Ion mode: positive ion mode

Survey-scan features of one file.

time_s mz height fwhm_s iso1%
450 110.022 2.1e1 10 -
450 102.020 1.9e1 5 -
451 147.120 3.6e1 4 -
451 467.244 1.8e1 6 -
451 130.009 1.5e1 5 -
452 147.117 4.3e1 8 -
453 401.183 1.7e1 4 -
453 213.145 6.5e1 3 -
453 612.254 5.8e1 3 -
453 376.284 4.5e1 3 -
454 683.421 7.5e1 7 -
454 165.129 5.2e1 6 -
454 369.180 3.5e1 8 -
454 710.355 2.8e1 3 -
454 596.261 2.6e1 8 -
454 384.147 1.5e1 3 -
454 719.348 7.3e1 4 -
454 151.116 3.2e1 4 -
454 367.142 2.9e1 4 -
454 489.334 2.8e1 4 -
454 696.351 1.9e1 6 -
454 525.102 1.8e1 5 -
455 177.127 6.1e1 6 -
455 507.337 6.0e1 3 -
455 159.121 4.5e1 5 -
455 736.331 1.6e1 4 -
455 427.150 1.5e1 4 -
455 196.583 1.3e1 4 -
456 171.103 2.5e1 4 -
456 851.495 2.0e1 5 -
456 154.987 1.9e1 5 -
456 186.955 3.1e1 6 -
456 684.414 2.7e1 7 -
456 1097.454 2.4e1 5 -
456 337.181 1.4e1 4 -
457 362.272 5.3e1 7 -
457 141.962 2.8e1 6 -
457 388.153 1.9e1 3 -
457 213.148 6.4e1 4 -
457 719.360 6.1e1 4 -
457 348.259 4.8e1 6 -
457 362.278 4.3e1 8 -
457 367.134 2.9e1 8 -
457 467.268 1.4e1 4 -
458 135.121 3.9e1 10 -
458 167.141 3.0e1 10 -
458 1098.463 2.7e1 3 -
458 278.213 7.4e1 7 -
458 135.117 4.0e1 5 -
458 597.273 1.5e1 5 -
459 569.319 3.8e1 4 -
459 600.279 3.7e1 4 -
459 133.105 3.5e1 7 -
459 151.120 1.9e1 2 -
459 110.023 1.8e1 8 -
459 601.286 4.3e1 3 -
460 467.247 2.9e1 4 -
460 137.138 2.8e1 3 -
460 105.075 1.7e1 8 -
461 184.986 1.5e1 4 -
461 272.072 1.3e1 5 -
462 180.143 5.3e1 5 -
462 271.075 6.2e1 7 -
463 119.090 3.8e1 7 -
463 137.134 3.0e1 5 -
464 273.065 2.3e1 2 -
465 113.968 5.0e1 14 -
466 145.932 1.2e1 4 -
467 128.956 4.9e1 17 -
467 449.241 1.6e1 5 44
468 115.970 2.2e1 12 -
468 110.021 2.0e1 5 -
468 112.965 1.4e1 4 -
468 171.996 1.8e1 2 -
469 130.015 1.6e1 6 -
470 100.513 1.6e1 7 -
471 139.994 1.9e1 7 -
471 255.222 1.2e1 4 -
472 186.955 4.7e1 16 -
472 112.964 1.4e1 5 -
472 159.965 1.3e1 5 -
473 576.171 1.4e1 4 -
473 602.311 4.4e1 3 -
473 102.018 1.6e1 12 -
474 257.219 5.6e1 9 -
474 505.252 3.2e1 8 -
474 111.986 2.2e1 6 -
474 679.216 2.1e1 4 -
474 513.266 3.1e1 6 -
474 680.215 2.8e1 9 -
475 532.261 3.1e1 8 -
475 110.022 2.1e1 8 -
475 258.227 1.5e1 4 -
475 603.319 1.3e1 6 -
475 283.232 4.1e1 7 -
476 602.318 3.6e1 5 -
476 485.261 2.5e1 5 -
477 640.198 2.6e1 6 -
477 609.247 2.9e1 6 -
477 636.187 2.5e1 6 -
477 681.224 1.6e1 3 -
477 467.243 1.5e1 7 -
477 684.195 1.3e1 4 -
478 565.265 1.2e1 5 -
478 111.989 2.1e1 11 -
478 641.201 2.0e1 8 -
479 639.196 6.3e1 5 -
479 609.261 2.1e1 4 -
479 128.953 4.7e1 5 -
479 299.226 2.6e1 6 -
480 485.255 2.7e1 4 -
480 513.251 2.5e1 4 -
480 156.968 1.2e1 4 -
481 158.008 3.3e1 10 -
481 110.024 2.2e1 4 -
483 128.956 5.9e1 20 -
483 100.513 1.5e1 6 -
483 880.200 1.2e1 3 -
483 115.967 1.7e1 4 -
485 149.029 1.5e1 5 -
486 602.304 1.4e1 2 -
488 111.522 1.2e1 10 -
489 186.956 4.5e1 16 -
489 149.026 1.8e1 4 -
489 184.980 1.3e1 10 -
490 113.969 7.0e1 80 -
490 228.195 1.7e1 3 -
490 158.004 3.8e1 60 -
491 141.960 3.8e1 3 18
491 114.970 1.4e1 4 -
491 112.018 3.9e1 4 -
492 159.970 1.4e1 21 -
492 449.241 1.4e1 7 -
493 110.024 2.2e1 8 -
493 117.961 1.4e1 4 -
493 102.018 1.8e1 19 -
493 169.980 1.5e1 7 -
494 130.013 2.1e1 4 -
494 139.991 2.0e1 10 -
494 467.246 1.7e1 6 -
496 100.513 2.2e1 13 -
496 250.174 1.8e1 6 -
497 141.965 4.3e1 7 -
497 186.960 3.8e1 5 -
498 228.193 6.4e1 10 -
499 241.879 1.6e1 5 -
500 467.256 2.0e1 5 -
500 112.961 1.2e1 5 -
501 100.511 1.3e1 3 -
504 110.023 2.6e1 18 -
506 141.963 4.9e1 9 -
506 228.185 2.3e1 3 -
507 102.020 1.8e1 8 -
507 154.992 1.6e1 4 -
507 110.020 2.7e1 8 -
508 130.969 5.4e1 3 -
509 130.011 2.3e1 14 -
509 169.980 1.9e1 9 -
509 112.963 1.4e1 4 -
510 130.973 5.6e1 8 -
511 449.236 1.7e1 4 -
511 184.989 1.4e1 4 -
512 100.514 1.4e1 10 -
513 112.962 1.4e1 4 -
513 467.236 2.1e1 4 -
514 186.961 4.3e1 6 -
514 111.988 2.5e1 12 -
514 186.955 4.8e1 10 -
515 130.969 6.1e1 16 -
516 145.952 1.3e1 3 -
517 112.020 4.2e1 60 -
517 100.515 1.5e1 6 -
519 115.969 1.9e1 30 -
522 154.995 1.5e1 5 -
523 169.973 2.1e1 4 -
523 110.021 2.6e1 6 -
525 467.244 2.4e1 4 -
525 449.244 1.6e1 8 -
525 159.965 1.5e1 9 -
526 186.957 4.6e1 11 -
528 158.003 3.2e1 10 -
528 115.970 1.6e1 2 -
528 111.523 1.3e1 3 -
529 154.990 2.2e1 11 -
529 112.965 1.3e1 3 -
530 139.992 2.2e1 16 -
531 143.040 1.3e1 2 -
532 130.971 5.6e1 15 9
532 485.261 1.4e1 13 -
533 467.252 2.5e1 10 -
534 288.278 1.9e1 8 -
534 130.016 1.7e1 5 -
534 110.023 3.1e1 18 -
534 115.971 2.4e1 4 -
535 141.964 4.5e1 20 -
535 159.967 1.2e1 5 -
535 449.243 1.6e1 5 -
536 171.995 1.5e1 5 -
536 275.192 2.4e1 8 -
537 186.956 4.5e1 8 -
537 184.985 2.0e1 4 -
537 141.967 4.3e1 4 -
538 100.512 1.9e1 17 -
539 115.970 2.3e1 4 -
540 130.969 4.5e1 7 9
540 102.019 1.4e1 6 -
541 139.992 2.1e1 20 -
541 111.991 2.0e1 5 -
541 169.979 1.8e1 5 -
541 130.012 1.8e1 10 -
542 158.004 3.7e1 10 -
543 811.255 2.6e1 3 -
543 792.330 2.1e1 8 -
543 111.524 1.4e1 8 -
543 102.096 1.3e1 3 -
544 425.115 6.2e1 8 -
544 486.069 5.9e1 3 -
544 796.277 5.9e1 9 -
545 419.205 5.0e1 9 -
545 369.150 4.3e1 10 -
545 268.122 1.8e1 7 -
545 129.059 1.5e1 7 -
545 128.956 4.4e1 8 -
545 141.966 4.3e1 4 -
545 246.999 1.4e1 5 -
546 467.208 4.0e1 5 -
546 263.086 1.5e1 4 -
547 405.191 4.5e1 6 -
547 475.222 3.1e1 6 -
547 826.201 2.3e1 8 -
547 486.072 5.3e1 4 -
548 288.280 5.2e1 8 -
548 112.017 3.7e1 3 -
548 128.957 3.6e1 4 -
548 366.025 1.5e1 3 -
548 106.077 1.3e1 4 -
549 489.083 2.4e1 4 -
549 147.066 2.2e1 4 -
549 827.203 2.0e1 7 -
549 440.066 1.5e1 4 -
549 143.968 1.4e1 4 -
549 281.091 4.8e1 6 -
549 488.237 3.0e1 5 -
549 156.973 1.2e1 5 -
550 467.224 2.8e1 4 -
551 115.971 2.1e1 17 -
551 111.989 1.9e1 9 -
552 128.953 4.4e1 9 -
552 110.023 3.0e1 14 -
552 184.979 1.3e1 3 -
553 113.021 1.4e1 5 -
553 130.970 4.9e1 17 -
553 130.012 1.4e1 6 -
554 114.972 1.2e1 4 -
555 145.944 1.5e1 3 -
557 113.967 5.1e1 11 -
558 337.266 1.2e1 5 -
558 158.004 3.4e1 10 -
558 102.017 1.4e1 7 -
559 100.514 1.8e1 17 -
559 112.962 1.5e1 6 -
560 158.002 3.1e1 5 -
560 139.994 2.3e1 8 -
563 141.964 4.8e1 11 -
563 154.997 1.4e1 4 -
566 128.955 4.2e1 16 -
569 111.990 1.7e1 7 -
570 115.972 1.7e1 4 -
571 139.992 1.7e1 5 -
571 110.022 2.6e1 20 -
571 417.222 1.8e1 9 -
571 102.020 1.4e1 11 -
571 145.954 1.3e1 6 -
573 154.996 1.8e1 4 -
574 130.970 4.6e1 20 -
574 141.960 3.6e1 5 -
575 141.965 4.0e1 6 -
575 128.958 3.5e1 4 -
577 169.977 1.4e1 5 -
577 113.969 5.5e1 37 -
578 114.975 1.2e1 10 -
578 171.997 1.4e1 6 -
579 111.988 2.0e1 7 -
579 102.018 1.3e1 11 -
580 128.955 4.2e1 15 -
581 130.013 1.6e1 13 -
582 139.988 2.5e1 4 -
582 182.981 1.8e1 5 -
583 115.967 1.2e1 4 -
584 141.964 4.5e1 10 -
584 186.956 3.9e1 10 -
585 110.025 2.1e1 4 -
586 139.993 2.5e1 12 -
586 1179.046 1.6e1 7 -
586 1191.518 1.6e1 5 -
587 130.969 4.6e1 8 -
587 115.970 2.1e1 4 -
587 1191.541 1.6e1 5 -
587 943.850 1.5e1 4 -
588 186.961 3.4e1 5 -
588 184.979 1.7e1 4 -
589 1179.297 2.0e1 7 -
589 100.514 2.0e1 9 -
589 158.003 3.3e1 14 -
589 111.523 1.8e1 11 -
590 111.986 1.8e1 6 -
591 141.960 3.6e1 15 -
594 186.961 3.1e1 6 -
595 183.076 5.1e1 6 -
595 141.000 1.2e1 7 -
596 387.182 2.5e1 4 -
596 241.880 1.3e1 4 -
597 111.985 2.2e1 8 -
597 111.526 1.7e1 16 -
598 130.971 4.2e1 18 -
598 110.023 2.9e1 13 -
600 113.968 5.3e1 17 -
602 415.190 6.8e1 6 -
602 460.244 5.7e1 7 -
602 158.006 2.9e1 4 -
602 184.989 1.6e1 6 -
602 446.227 3.3e1 6 -
602 447.224 2.0e1 4 -
603 416.191 1.8e1 7 -
603 437.162 1.7e1 3 -
604 186.958 4.3e1 26 -
604 154.987 2.1e1 4 -
604 184.982 1.9e1 12 -
605 158.002 3.1e1 13 -
605 139.990 2.4e1 6 -
606 112.962 1.4e1 3 -
606 143.959 1.4e1 8 -
607 100.512 2.1e1 6 -
607 141.963 4.2e1 24 -
607 135.118 2.0e1 4 -
608 111.524 2.2e1 7 -
608 437.171 2.1e1 4 -
608 115.965 1.6e1 3 -
608 417.214 1.4e1 3 -
609 319.289 1.4e1 5 -
609 112.964 1.2e1 6 -
610 139.992 3.0e1 5 -
610 130.008 1.4e1 3 -
610 115.970 1.3e1 3 -
611 113.021 1.5e1 8 -
611 128.957 3.4e1 9 -
611 135.117 2.6e1 3 -
611 277.204 1.5e1 3 -
613 346.284 6.6e1 8 -
613 139.989 2.7e1 7 -
613 361.303 2.0e1 4 -
614 184.982 1.6e1 4 -
614 1032.455 3.3e1 7 -
614 191.179 3.2e1 9 -
614 128.951 3.1e1 4 -
615 297.227 2.2e1 3 -
615 111.522 1.4e1 3 -
615 1370.664 2.4e1 10 -
615 111.985 1.5e1 5 -
615 572.202 1.4e1 5 -
616 707.271 2.8e1 10 -
616 673.258 2.5e1 3 -
616 715.281 2.4e1 9 -
616 1044.440 2.2e1 5 -
616 772.235 2.0e1 4 -
616 406.160 2.0e1 5 -
616 735.235 1.6e1 5 -
616 705.780 7.2e1 3 91
616 368.125 7.1e1 6 -
616 704.273 7.1e1 9 -
616 733.234 4.7e1 4 -
616 1406.509 2.0e1 5 -
616 1407.532 1.4e1 7 -
617 569.200 3.1e1 6 -
617 1043.433 2.8e1 5 75
617 593.207 2.0e1 4 -
617 121.107 1.2e1 2 -
617 243.204 4.1e1 9 -
617 336.246 3.5e1 4 -
617 539.249 2.0e1 5 -
617 111.526 1.4e1 4 -
618 365.634 1.5e1 5 -
619 704.778 5.1e1 10 -
619 571.206 3.2e1 5 -
619 382.246 2.9e1 12 -
619 158.000 1.7e1 5 -
619 143.966 1.5e1 4 -
619 130.015 1.5e1 4 -
620 358.150 1.4e1 3 -
620 376.286 3.2e1 6 -
620 368.635 3.0e1 3 -
620 779.221 1.9e1 7 -
620 113.018 1.6e1 13 -
621 705.787 5.8e1 6 -
621 130.971 3.3e1 30 -
621 355.256 3.2e1 7 -
621 341.251 1.9e1 3 -
621 111.987 1.3e1 4 -
621 677.315 7.5e1 5 -
621 716.254 1.3e1 6 -
